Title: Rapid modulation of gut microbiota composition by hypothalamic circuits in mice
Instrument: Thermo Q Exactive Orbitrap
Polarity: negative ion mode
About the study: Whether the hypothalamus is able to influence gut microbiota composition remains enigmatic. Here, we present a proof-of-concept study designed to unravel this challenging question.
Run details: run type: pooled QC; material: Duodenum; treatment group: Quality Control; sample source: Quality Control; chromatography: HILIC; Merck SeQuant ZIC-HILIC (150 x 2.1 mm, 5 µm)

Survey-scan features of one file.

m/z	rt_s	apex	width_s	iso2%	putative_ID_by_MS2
125.9302	77	9.7e5	16	-
468.2601	77	8.5e5	13	-
218.9657	77	7.8e5	16	-
451.2701	77	7.6e5	23	-
117.0571	80	1.8e7	13	-
129.0571	80	1.7e7	10	-
172.0990	80	9.5e6	13	-
83.0256	80	4.9e6	13	-
131.0727	80	3.7e6	10	-
187.0984	80	2.2e6	13	-
112.9564	80	9.5e5	10	-
124.9563	80	8.0e5	13	-
437.2910	80	7.2e5	10	-
103.0412	84	2.2e6	13	-
158.0834	84	1.8e6	10	-
144.9246	84	9.1e5	16	-
133.0155	84	9.0e5	10	-
91.0044	87	8.4e7	56	-
222.0269	87	1.7e7	10	-
190.0552	87	4.1e6	10	-
128.0367	87	2.0e6	62	-
202.1092	87	1.8e6	10	-
132.8691	87	9.8e5	29	-
145.0518	87	7.1e5	20	-
112.9870	90	1.1e8	13	-
135.9722	90	4.7e7	10	5
90.0284	90	1.3e7	13	-
273.0201	90	1.2e7	16	-
68.9958	90	6.4e6	13	-
453.2858	90	5.7e6	10	-	cholic acid, C24H40O5 [M+HCOO]-
135.0313	90	3.8e6	13	-
91.0290	90	2.7e6	16	-
89.0231	90	2.7e6	13	-
178.0520	90	2.1e6	16	-
407.2803	90	1.2e6	13	-
296.9814	90	1.2e6	13	-
176.0396	90	1.0e6	13	-
153.0206	90	8.8e5	20	-
159.0674	90	8.5e5	13	-
277.1227	90	8.0e5	13	-
230.9982	90	7.6e5	30	-
385.2235	93	1.5e7	10	-
130.0522	93	6.1e6	10	-
129.0207	93	5.1e6	10	-
147.0675	93	9.2e5	13	-
188.9505	93	6.7e5	23	-
162.0242	97	8.4e5	13	-
115.0414	97	7.2e5	16	-
321.0442	100	1.7e7	13	4
337.0389	100	6.2e6	13	-
160.0627	100	9.3e5	10	-
218.1040	103	1.8e7	13	-
254.0802	103	4.7e6	13	-
281.0990	103	3.9e6	13	-	C9H17N2O8-
333.0076	103	1.5e6	13	-
163.0261	103	1.2e6	13	-
207.0517	103	6.3e5	13	-
90.0284	106	2.1e6	16	-
259.1297	110	1.6e6	13	-
192.0345	110	6.5e5	13	-
201.0888	113	3.6e6	13	-
237.0650	113	1.7e6	13	-
68.9955	113	7.2e5	26	-
117.0207	116	2.4e8	13	1
221.0128	116	1.2e7	13	3
111.0214	116	4.5e6	10	-
99.0097	116	1.8e6	13	-
178.8814	116	1.2e6	13	-
253.0177	116	9.3e5	26	-	C11H9O5S-
482.2943	116	7.5e5	10	-
91.0044	123	7.3e7	30	-
347.0258	123	8.5e6	10	-
264.0181	123	2.5e6	13	-
323.0621	123	2.4e6	13	-
111.0102	123	2.1e6	10	-
175.0258	123	6.9e5	20	-
241.0125	126	1.1e8	13	31
173.0101	126	5.2e7	13	1
219.0153	126	3.2e7	13	1
142.9998	126	2.8e7	13	-
205.0361	126	2.2e7	10	-
251.0410	126	1.6e7	10	-
268.0309	126	1.4e7	20	2
379.0521	126	1.3e7	10	-
295.0671	126	1.1e7	13	2
411.0782	126	1.0e7	10	-
208.9865	126	6.5e6	13	34
263.0406	126	6.1e6	20	-
112.9893	126	5.2e6	13	-
129.0207	126	4.9e6	13	-
145.0155	126	4.1e6	13	-
126.9543	126	2.3e6	13	-
319.0284	126	2.2e6	13	-
236.0052	126	2.1e6	20	-
332.9787	126	1.3e6	16	74
85.0300	126	1.1e6	13	-
116.0367	126	8.6e5	13	-
75.0090	129	7.7e5	43	-
161.0467	132	2.4e6	13	-
111.0101	132	7.8e5	10	-
